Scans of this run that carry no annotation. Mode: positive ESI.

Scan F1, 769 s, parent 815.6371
(815.635 999)
(86.096 90)
(190.133 89)
(135.116 72)
(632.472 56)
(283.284 51)
(390.254 49)
(93.068 44)
(148.121 43)
(121.099 43)
(265.197 37)
(247.928 31)
(184.071 31)
(667.465 31)

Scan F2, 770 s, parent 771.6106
(771.612 999)
(686.552 16)
(284.266 14)
(146.980 12)
(417.257 11)
(184.071 11)
(595.438 10)
(168.075 8)
(685.550 7)
(502.425 6)
(445.303 5)
(589.460 5)

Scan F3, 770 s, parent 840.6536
(840.653 999)
(184.073 62)
(71.084 23)
(121.101 19)
(659.480 18)
(751.556 18)
(343.242 13)
(223.148 12)
(773.522 10)
(564.396 10)
(380.264 9)
(311.195 9)
(776.522 8)
(781.486 8)

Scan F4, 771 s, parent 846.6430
(846.643 999)
(203.051 21)
(95.010 18)
(121.100 10)
(142.024 9)
(241.125 9)
(470.390 7)
(711.623 7)
(419.375 7)
(494.308 7)
(159.116 7)
(343.171 6)
(591.296 6)
(280.192 6)

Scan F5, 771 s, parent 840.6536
(840.654 999)
(184.072 57)
(273.168 14)
(783.478 12)
(659.497 11)
(675.506 10)
(661.586 10)
(285.214 10)
(678.592 9)
(776.506 9)
(546.381 8)
(135.118 8)
(587.391 8)
(823.635 6)

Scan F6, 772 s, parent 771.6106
(771.611 999)
(85.100 50)
(184.071 43)
(432.181 38)
(685.532 32)
(462.298 31)
(251.261 24)
(475.332 11)
(715.486 11)
(716.479 8)

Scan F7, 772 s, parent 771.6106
(771.610 999)
(119.084 153)
(520.472 112)
(184.072 90)
(323.109 82)
(339.230 77)
(769.602 71)
(513.374 54)
(118.971 44)
(186.081 36)
(255.120 31)
(184.108 31)
(446.165 29)
(485.331 24)

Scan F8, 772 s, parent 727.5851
(727.584 999)
(186.099 96)
(216.186 94)
(543.428 65)
(185.075 64)
(668.434 36)
(667.503 32)

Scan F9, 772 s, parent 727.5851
(727.586 999)
(146.982 199)
(86.096 127)
(104.106 116)
(184.071 95)
(389.229 88)
(403.279 42)
(284.137 40)
(361.240 36)
(522.456 34)
(435.214 32)
(687.552 32)
(451.343 32)

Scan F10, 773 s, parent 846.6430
(846.643 999)
(107.083 12)
(137.128 12)
(696.497 10)
(684.623 7)
(317.205 6)
(185.043 6)
(101.057 6)
(489.166 6)

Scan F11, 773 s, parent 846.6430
(846.644 999)
(418.365 222)
(113.020 195)
(419.371 184)
(494.308 153)
(495.312 120)
(84.018 117)
(138.027 90)
(185.043 79)
(504.288 66)
(126.028 54)
(267.171 54)
(95.010 53)
(108.041 49)

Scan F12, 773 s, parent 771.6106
(771.609 999)
(184.076 109)
(398.334 100)
(269.151 91)
(714.471 82)
(492.855 76)
(713.588 70)
(351.225 24)
(727.563 21)
(717.143 14)
(690.562 11)
(269.185 10)

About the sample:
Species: Tunicata
MS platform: 6545 Q-TOF LC/MS
Preparation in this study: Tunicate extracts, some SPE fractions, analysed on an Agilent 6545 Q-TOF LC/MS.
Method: Agilent 6545 Q-TOF LC/MS
Material: tunicate
Dataset: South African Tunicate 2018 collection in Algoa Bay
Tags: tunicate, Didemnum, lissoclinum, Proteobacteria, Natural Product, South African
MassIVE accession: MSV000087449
